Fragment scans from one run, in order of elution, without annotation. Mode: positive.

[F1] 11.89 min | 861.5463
strong (>30%): 415.174 471.236 527.299 528.300 693.362 749.426
medium (5-30%): 149.059 416.178 441.295 472.240 637.303 675.352 694.366 731.414 732.423 750.427 858.533 861.559

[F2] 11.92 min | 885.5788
strong (>30%): 533.252 607.292 608.289 885.583
medium (5-30%): 145.096 146.114 147.121 184.075 506.270 516.247 534.254 544.492 560.324 593.284 606.280 609.273 609.363 881.687

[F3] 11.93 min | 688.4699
strong (>30%): 205.082 251.090 252.092 269.100 686.458 688.474
medium (5-30%): 223.097 233.078 325.168 519.289 576.356 579.313 628.447 631.408 632.412 685.432 685.607 686.560

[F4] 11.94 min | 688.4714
strong (>30%): 205.086 251.092 269.101 325.161 519.293 631.414 686.459 688.475
medium (5-30%): 177.092 187.076 215.069 223.096 233.080 234.148 252.095 308.152 575.346 576.350

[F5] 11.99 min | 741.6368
strong (>30%): 236.149 474.377 475.381 737.611 738.616 739.623
medium (5-30%): 144.102 237.154 253.068 456.366 458.385 476.385 482.369 488.394 489.400 499.386 500.394 741.636

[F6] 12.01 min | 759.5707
strong (>30%): 236.148 498.378 500.395 759.573
medium (5-30%): 184.074 395.312 406.334 472.369 480.362 482.375 499.379 501.401 502.404 535.311 647.448 648.452 671.536 756.571

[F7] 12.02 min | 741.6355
strong (>30%): 236.149 475.382 737.609 738.617 739.623
medium (5-30%): 144.099 237.153 313.276 470.378 473.357 474.379 476.383 480.369 488.395 489.396 499.377 500.392 741.638

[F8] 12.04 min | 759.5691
strong (>30%): 236.148 498.378 500.393 759.575
medium (5-30%): 177.111 297.105 389.262 409.261 482.388 499.387 501.401 502.405 535.325 647.451 648.443 671.529 756.573 757.504

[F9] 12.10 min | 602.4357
strong (>30%): 207.065 225.075 433.259 602.439
medium (5-30%): 133.063 135.081 161.060 179.070 281.138 321.128 378.191 411.276 488.298 490.314 493.283 545.378 546.381 600.424

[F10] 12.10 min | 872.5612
strong (>30%): 533.255 592.269 593.275 594.279 872.563
medium (5-30%): 135.116 344.180 390.189 455.301 534.261 543.477 595.274 700.388 752.487 812.523 813.538 814.511 855.708

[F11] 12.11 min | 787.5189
strong (>30%): 346.166 787.522
medium (5-30%): 184.075 254.153 282.147 300.161 318.169 319.165 347.171 364.183 615.360 671.477 705.555 726.485 727.510 783.557 784.591 784.630

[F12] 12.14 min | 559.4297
strong (>30%): 177.055
medium (5-30%): 145.028 178.057 559.433
weak (<5%): 118.036 136.872 149.063 233.162 557.440

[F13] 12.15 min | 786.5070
strong (>30%): 786.513
medium (5-30%): 254.152 282.143 300.157 318.167 346.165 347.169 364.178 614.363 666.474 667.481 726.484 727.501 784.586
weak (<5%): 272.160 328.151 365.177 615.371

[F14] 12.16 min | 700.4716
strong (>30%): 700.475
medium (5-30%): 146.116 157.122 228.139 256.125 274.137 302.137 303.139 320.150 321.147 446.344 473.277 528.323 529.329 588.351 640.450 641.451 698.585

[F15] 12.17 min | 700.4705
strong (>30%): 700.475
medium (5-30%): 228.136 246.148 256.133 274.142 275.135 292.155 302.137 320.149 321.155 416.207 460.363 528.326 529.329 588.352 640.454 641.457 698.523

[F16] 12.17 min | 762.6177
strong (>30%): 500.391 759.572 760.580 762.626
medium (5-30%): 144.100 236.148 237.157 480.362 482.382 498.377 501.392 502.405 535.329 536.329 647.455 648.447 758.604 760.665

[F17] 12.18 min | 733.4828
strong (>30%): 236.149 474.378 498.377
medium (5-30%): 144.100 456.367 475.380 480.370 499.378 500.392 733.485
weak (<5%): 457.373 460.399 472.363 481.363 501.399 561.339 673.468 730.588

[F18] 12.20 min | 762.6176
strong (>30%): 500.393 759.574 760.581 762.623
medium (5-30%): 144.102 236.150 405.193 480.365 482.380 498.376 499.382 501.395 502.403 535.319 647.447 648.458 649.450 758.598

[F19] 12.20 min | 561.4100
strong (>30%): 177.055 559.434
medium (5-30%): 117.033 145.029 178.058 199.106 420.280 561.403
weak (<5%): 89.039 135.119 137.973 138.871 199.005 203.136 209.130 347.235 558.412 559.378

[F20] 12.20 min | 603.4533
strong (>30%): 603.457
medium (5-30%): 107.088 186.085 207.063 225.082 241.193 277.215 323.258 338.172 434.262 481.285 493.269 520.392 545.463 585.457 600.429 600.548 601.441

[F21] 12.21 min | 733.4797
strong (>30%): 236.150 474.379 498.378
medium (5-30%): 144.101 237.156 456.365 472.366 475.381 480.369 481.372 499.384 500.396 733.483
weak (<5%): 162.110 279.085 436.381 454.351 457.370

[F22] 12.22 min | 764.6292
strong (>30%): 500.396 762.624 764.636
medium (5-30%): 162.112 236.149 237.155 482.384 483.388 484.394 498.380 499.379 501.397 502.409 503.413 760.578 761.583
weak (<5%): 303.199 474.376

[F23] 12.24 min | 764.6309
strong (>30%): 236.149 498.381 500.394 762.627 764.636
medium (5-30%): 144.101 237.154 480.366 481.375 482.384 499.383 501.396 502.404 760.579 761.583
weak (<5%): 365.835 388.245 648.448

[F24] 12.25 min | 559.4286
strong (>30%): 177.055 559.430
medium (5-30%): 142.067 145.029 146.031 178.058 557.441 557.484
weak (<5%): 117.032 149.060 290.248 419.271 543.426 557.338

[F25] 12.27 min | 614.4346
strong (>30%): 502.314 614.437
medium (5-30%): 390.189 502.377 503.316 558.371
weak (<5%): 195.067 288.124 301.217 317.211 372.180 391.192 447.248 504.310 507.291 611.320 611.406 612.453

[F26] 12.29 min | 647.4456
strong (>30%): 647.447
medium (5-30%): 311.079 423.202 535.324 536.326 645.500
weak (<5%): 145.030 151.089 177.056 405.188 406.190 426.202 447.364 518.306 533.426 537.324 562.393 644.457

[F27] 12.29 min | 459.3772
strong (>30%): 459.380
medium (5-30%): 167.066 345.216 457.336
weak (<5%): 456.317

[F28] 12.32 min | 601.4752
strong (>30%): 601.477
medium (5-30%): 122.091 264.272 341.099 349.259 349.282 598.451 599.312 599.410 599.508
weak (<5%): 598.598

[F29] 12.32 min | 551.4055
strong (>30%): 191.175 535.470 548.438 549.458 551.407
medium (5-30%): 133.097 298.346 327.084 517.471 548.404 549.361

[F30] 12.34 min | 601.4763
strong (>30%): 601.478
medium (5-30%): 175.144 189.167 207.176 239.092 267.281 298.237 312.306 327.288 563.483 598.504 599.514
weak (<5%): 349.271 580.483 598.306 599.410

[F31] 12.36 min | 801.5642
strong (>30%): 801.573
medium (5-30%): 236.146 262.838 367.184 389.262 497.300 498.381 626.389 689.438 743.545 797.484 797.620 797.678 798.628 799.504 799.543 799.601

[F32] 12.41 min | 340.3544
strong (>30%): 340.357
medium (5-30%): 75.104 102.094 116.106 256.259 321.309 338.343
weak (<5%): 114.083 130.119 240.227 338.184

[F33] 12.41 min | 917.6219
strong (>30%): 917.628
medium (5-30%): 307.083 351.103 445.245 565.245 579.257 607.253 608.255 639.278 640.289 641.298 799.601 857.614 886.551 914.588 914.649 915.607 915.675

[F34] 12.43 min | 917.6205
strong (>30%): 917.627
medium (5-30%): 261.116 305.102 333.099 351.107 352.115 503.239 553.283 565.246 579.259 580.262 607.255 639.291 640.285 857.612 914.599 914.670 915.689

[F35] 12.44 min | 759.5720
strong (>30%): 236.148 498.377 500.395 757.544 759.575
medium (5-30%): 480.368 482.384 483.389 496.365 499.389 501.398 502.418 503.408 647.447 657.525 671.528 756.583 756.642

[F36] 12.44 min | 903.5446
strong (>30%): 591.264 901.583 903.544
medium (5-30%): 161.135 189.132 207.138 239.163 349.126 441.286 442.291 559.240 563.267 592.268 622.293 623.288 883.566 899.594 900.585

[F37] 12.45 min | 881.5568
strong (>30%): 533.251 606.288 607.292 608.301 878.521 879.616
medium (5-30%): 260.214 441.283 507.323 535.268 591.259 667.464 845.701 876.748 877.527 877.644 878.690 879.563

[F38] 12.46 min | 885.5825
strong (>30%): 533.256 607.290 608.298 885.587
medium (5-30%): 227.222 235.096 331.165 392.174 437.273 441.290 534.252 606.281 609.284 831.587 882.554 882.691 882.745 883.698

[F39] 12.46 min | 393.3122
strong (>30%): 268.182 393.314
medium (5-30%): 97.067 128.049 149.023 159.113 195.114 197.124 211.148 214.132 215.140 253.162 254.153 269.187 319.127 377.201 391.149 391.194

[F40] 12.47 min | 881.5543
strong (>30%): 533.256 534.257 606.284 607.289 608.294
medium (5-30%): 146.120 167.106 457.153 533.333 560.254 561.257 609.290 844.696 877.517 877.674 878.523 879.599 879.704

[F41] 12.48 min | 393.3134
strong (>30%): 268.182 393.316
medium (5-30%): 122.104 131.083 133.106 169.099 171.113 209.134 223.149 224.155 227.143 235.148 241.160 249.163 251.172 253.159 269.189 391.192

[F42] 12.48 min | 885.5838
strong (>30%): 533.256 606.284 607.290 885.588
medium (5-30%): 392.170 425.209 459.392 506.263 534.253 589.274 608.297 609.276 881.584 881.644 881.695 883.573 883.633 883.683

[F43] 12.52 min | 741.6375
strong (>30%): 236.150 475.382 737.609 738.617 741.645
medium (5-30%): 144.102 237.155 238.152 239.162 456.366 470.385 474.376 476.387 488.394 489.402 499.383 500.384 739.623

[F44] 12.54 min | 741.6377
strong (>30%): 236.151 474.376 475.381 488.389 737.610 738.617 739.622 741.634
medium (5-30%): 144.103 237.154 457.365 476.385 489.395 498.377 499.379 500.385 501.398 720.599

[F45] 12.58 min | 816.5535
strong (>30%): 323.113 756.532 759.507 813.563 814.569 816.559
medium (5-30%): 259.102 277.106 278.128 283.129 305.099 305.139 306.105 324.117 558.478 594.408 647.387 813.705

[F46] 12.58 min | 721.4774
strong (>30%): 236.150 460.366 488.391 719.490 719.617 721.482
medium (5-30%): 193.090 325.219 409.270 472.358 474.383 486.382 489.393 496.334 553.290 659.443 718.477 718.573

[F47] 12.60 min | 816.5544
strong (>30%): 259.095 277.116 305.106 323.111 362.164 759.502 813.556 814.543 816.563
medium (5-30%): 213.091 261.105 277.139 287.095 324.119 344.152 587.363 760.506 813.672

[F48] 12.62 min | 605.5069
strong (>30%): 605.510
medium (5-30%): 141.097 201.165 349.273 539.483 602.419 603.413 603.485
weak (<5%): 602.506

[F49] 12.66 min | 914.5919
strong (>30%): 305.102 351.109 480.257 552.278 565.243 579.261 580.263 607.251 639.275 640.286 914.592
medium (5-30%): 503.246 521.250 566.245 582.283 606.239 885.548 912.660

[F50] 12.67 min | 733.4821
strong (>30%): 236.149 474.379 498.379 733.484
medium (5-30%): 207.099 233.078 235.099 279.088 297.097 456.375 475.383 480.367 561.336 562.343 621.358 673.464 730.520 731.521

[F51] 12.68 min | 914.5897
strong (>30%): 503.244 552.273 565.246 579.260 580.275 607.252 639.279 885.540 914.594
medium (5-30%): 351.115 372.173 418.186 642.304 799.561 800.555 854.567 857.612 912.658

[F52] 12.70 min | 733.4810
strong (>30%): 236.149 474.377 733.486
medium (5-30%): 144.101 189.091 233.081 279.086 297.096 456.369 475.382 498.377 499.386 561.338 621.363 673.459 674.463 730.517 731.516

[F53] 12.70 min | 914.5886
strong (>30%): 565.248 579.258 607.254 639.280 914.591
medium (5-30%): 418.187 503.242 552.268 553.265 566.241 580.259 608.253 640.284 799.552 854.562 856.584 885.549 911.640

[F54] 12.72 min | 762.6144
strong (>30%): 762.619
medium (5-30%): 122.102 231.087 236.148 474.376 485.399 496.354 498.378 499.387 500.395 501.400 502.405 503.414 538.321 758.589 759.587 760.534 761.096

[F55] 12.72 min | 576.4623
strong (>30%): 531.404 532.407
medium (5-30%): 105.001 146.121 147.120 273.190 274.208 291.200 345.208 513.387 533.408 573.383 573.445 573.495 574.414
weak (<5%): 292.196

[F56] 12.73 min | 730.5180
strong (>30%): 279.086 561.338 673.469 730.524
medium (5-30%): 207.104 233.083 237.154 261.078 289.137 293.182 297.096 449.209 618.400 621.353 674.468 728.014 728.512 728.597

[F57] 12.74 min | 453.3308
strong (>30%): 187.036 453.335
medium (5-30%): 175.018 433.402
weak (<5%): 179.101

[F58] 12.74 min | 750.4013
strong (>30%): 709.383 710.384 711.382 712.385
medium (5-30%): 236.149 482.388 653.322 747.623 748.547
weak (<5%): 470.393 486.388 500.395 501.400 693.357 696.341 713.380 746.417 747.559

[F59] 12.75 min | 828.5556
strong (>30%): 828.559
medium (5-30%): 282.143 288.157 329.164 330.185 334.159 337.127 341.222 346.159 374.164 478.356 546.318 717.459 768.535 769.538 770.546 825.669 825.976

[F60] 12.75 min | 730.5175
strong (>30%): 233.080 279.087 673.464 730.522
medium (5-30%): 235.098 236.150 251.091 261.078 280.091 297.097 474.379 561.340 562.349 618.402 621.368 726.598 727.634 728.609

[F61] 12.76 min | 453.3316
strong (>30%): 187.036 453.333
medium (5-30%): 188.042 413.260
weak (<5%): 117.069 186.870 186.938 451.219

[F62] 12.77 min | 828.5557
strong (>30%): 828.557
medium (5-30%): 260.164 288.158 295.121 306.169 310.146 328.155 334.163 374.160 375.157 656.413 657.410 658.423 717.427 768.538 769.543 770.559 826.574

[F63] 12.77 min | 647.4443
strong (>30%): 264.270 632.636 647.447
medium (5-30%): 211.059 245.121 252.262 286.140 304.158 347.184 349.177 376.392 423.191 441.289 535.319 633.636 644.433 644.494 645.494

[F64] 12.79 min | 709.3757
strong (>30%): 236.148 472.362 474.376 475.377
medium (5-30%): 187.083 237.152 273.106 273.198 334.149 446.339 447.374 454.350 488.399 512.342 705.551 707.356 707.511 707.620

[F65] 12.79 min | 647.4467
strong (>30%): 647.451
medium (5-30%): 193.048 264.267 376.393 423.201 535.320 632.631 645.492
weak (<5%): 149.054 165.054 211.058 276.163 286.145 322.159 441.285 536.332 633.636 645.436

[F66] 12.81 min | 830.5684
strong (>30%): 828.558 830.572
medium (5-30%): 231.103 249.110 259.094 277.106 288.160 295.121 334.162 374.159 496.365 572.485 656.406 716.421 719.461 768.534 770.553 771.559

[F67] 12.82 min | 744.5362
strong (>30%): 709.378
medium (5-30%): 653.325 693.343 710.378 740.631 741.631 742.518 744.539
weak (<5%): 184.074 236.150 318.245 397.347 475.377 488.384 521.216 631.381 709.818 742.641

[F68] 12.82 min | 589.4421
strong (>30%): 177.054 178.057
medium (5-30%): 117.033 145.028 149.060 309.329 587.411 587.466 587.539
weak (<5%): 135.038 587.353

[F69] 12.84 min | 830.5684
strong (>30%): 828.556 830.574
medium (5-30%): 249.109 260.173 277.105 288.159 295.115 306.171 316.152 332.151 334.164 335.168 572.486 658.429 719.465 769.540 770.551 771.559

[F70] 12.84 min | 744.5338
strong (>30%): 709.381 744.537
medium (5-30%): 122.095 251.089 488.393 520.289 632.409 693.343 741.644 742.518 742.647
weak (<5%): 205.086 237.148 490.404 630.399 631.396 710.383 740.639

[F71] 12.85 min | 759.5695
strong (>30%): 236.149 500.395 502.413 756.628 759.574
medium (5-30%): 237.151 406.337 426.216 484.402 494.341 498.379 499.378 503.416 535.315 650.463 714.377 755.622 757.538

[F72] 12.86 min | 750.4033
strong (>30%): 709.384 710.386 711.382
medium (5-30%): 712.385
weak (<5%): 251.092 693.351 695.349 713.387 747.505 748.509

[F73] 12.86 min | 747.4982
strong (>30%): 709.383
medium (5-30%): 710.385 711.381 747.503
weak (<5%): 251.092 693.349 712.386

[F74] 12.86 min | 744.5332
strong (>30%): 251.092 709.381
medium (5-30%): 205.085 233.081 252.095 269.105 463.232 575.357 630.399 631.405 687.486 740.642 741.643 742.524 744.543
weak (<5%): 632.416 693.353 710.396

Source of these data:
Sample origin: Cyanobacteria
Mass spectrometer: maXis
Preparation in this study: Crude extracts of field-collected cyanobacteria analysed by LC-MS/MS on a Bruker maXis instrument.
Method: maXis LC-MS/MS
Material: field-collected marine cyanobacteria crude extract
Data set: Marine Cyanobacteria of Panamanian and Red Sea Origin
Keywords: cyanobacteria
Accession: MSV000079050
